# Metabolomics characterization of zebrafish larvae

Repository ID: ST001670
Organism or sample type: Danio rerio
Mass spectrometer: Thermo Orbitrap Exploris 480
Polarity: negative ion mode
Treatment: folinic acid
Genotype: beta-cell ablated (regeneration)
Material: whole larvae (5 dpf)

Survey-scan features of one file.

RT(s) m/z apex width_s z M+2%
409 158.082 3.2e5 6 - -
409 187.072 2.3e5 5 - -
409 318.060 1.6e5 6 - -
409 254.090 1.6e5 5 - -
409 214.049 7.6e4 5 - -
409 196.090 7.5e4 6 - -
409 262.998 6.0e4 9 - -
410 313.043 6.0e5 5 1 -
410 266.946 3.0e5 8 - -
410 282.941 1.7e5 7 - -
410 194.013 1.4e5 6 - -
410 95.025 1.1e5 17 - -
410 320.098 1.3e5 7 - -
410 281.045 7.4e4 5 - -
411 364.092 9.8e4 6 - -
411 369.032 9.7e4 8 - -
411 373.005 9.1e4 5 - -
411 423.686 8.3e4 5 2 -
412 168.018 6.3e5 7 1 -
412 357.031 5.9e5 6 1 -
412 426.109 4.1e5 6 1 -
412 334.042 1.6e5 6 - -
412 124.015 1.4e5 6 - -
412 122.000 1.4e5 5 - -
412 235.009 9.2e4 6 - -
412 273.109 8.9e4 3 - -
412 528.755 7.8e4 11 2 -
412 131.046 6.0e4 5 - -
412 127.001 2.7e5 45 - -
412 424.122 1.5e5 5 - -
412 333.034 8.3e4 6 - -
412 103.043 8.1e4 8 - -
413 425.060 1.2e5 5 - -
413 249.024 8.4e4 6 - -
413 353.056 7.4e4 7 - -
414 381.124 1.8e5 5 1 -
414 450.113 1.5e5 5 - -
414 286.098 1.5e5 5 - -
414 217.119 1.3e5 11 - -
414 521.747 1.1e5 9 2 -
414 455.129 8.9e4 5 - -
414 411.127 7.2e4 9 - -
414 369.069 2.2e5 9 1 -
414 313.060 9.7e4 6 - -
414 295.049 9.4e4 3 - -
415 359.048 2.0e5 9 - -
415 289.061 1.8e5 4 - -
415 105.019 1.7e5 30 - -
415 123.037 1.6e5 5 - -
415 179.029 9.7e4 12 - -
415 311.043 9.5e4 5 - -
415 301.098 6.0e4 3 - -
416 76.040 5.9e5 5 - -
416 187.109 2.1e5 10 - -
416 103.022 1.7e5 5 - -
416 473.262 1.4e5 5 - -
416 220.958 1.2e5 4 - -
416 333.117 3.3e5 5 - -
416 210.089 2.8e5 7 - -
416 317.073 2.4e5 22 - -
416 496.228 1.6e5 5 - -
416 340.095 9.2e4 3 - -
416 479.165 8.0e4 3 - -
416 186.008 7.0e4 13 - -
417 295.998 5.6e5 5 - -
417 386.083 2.4e5 5 - -
417 201.125 2.1e5 13 - -
417 459.246 1.1e5 3 - -
417 388.100 1.0e5 3 - -
417 253.111 1.0e5 6 - -
417 349.150 9.9e4 3 - -
418 429.236 5.6e5 5 1 -
418 110.072 2.6e5 5 - -
418 420.102 2.4e5 5 - -
418 318.113 1.8e5 3 - -
418 375.118 1.3e5 5 - -
418 187.010 1.2e5 43 - -
418 175.063 1.1e5 5 - -
418 166.037 8.9e4 3 - -
418 294.050 8.6e4 7 - -
418 415.135 5.3e5 5 1 -
418 449.154 4.7e5 5 1 -
418 208.048 2.5e5 5 - -
418 278.076 2.0e5 6 - -
418 208.077 1.5e5 5 - -
418 161.022 1.0e5 26 - -
418 372.214 9.0e4 11 - -
418 471.135 8.7e4 4 - -
418 453.174 7.7e4 3 - -
418 501.177 6.2e4 5 - -
419 236.079 5.3e5 5 - -
419 242.078 2.5e5 6 - -
419 176.058 2.3e5 5 - -
419 264.060 2.0e5 5 - -
419 162.042 2.0e5 7 - -
419 166.074 1.4e5 3 - -
419 431.109 9.7e4 3 - -
419 151.061 9.3e4 5 - -
419 376.122 9.0e4 9 - -
419 572.273 8.9e4 7 - -
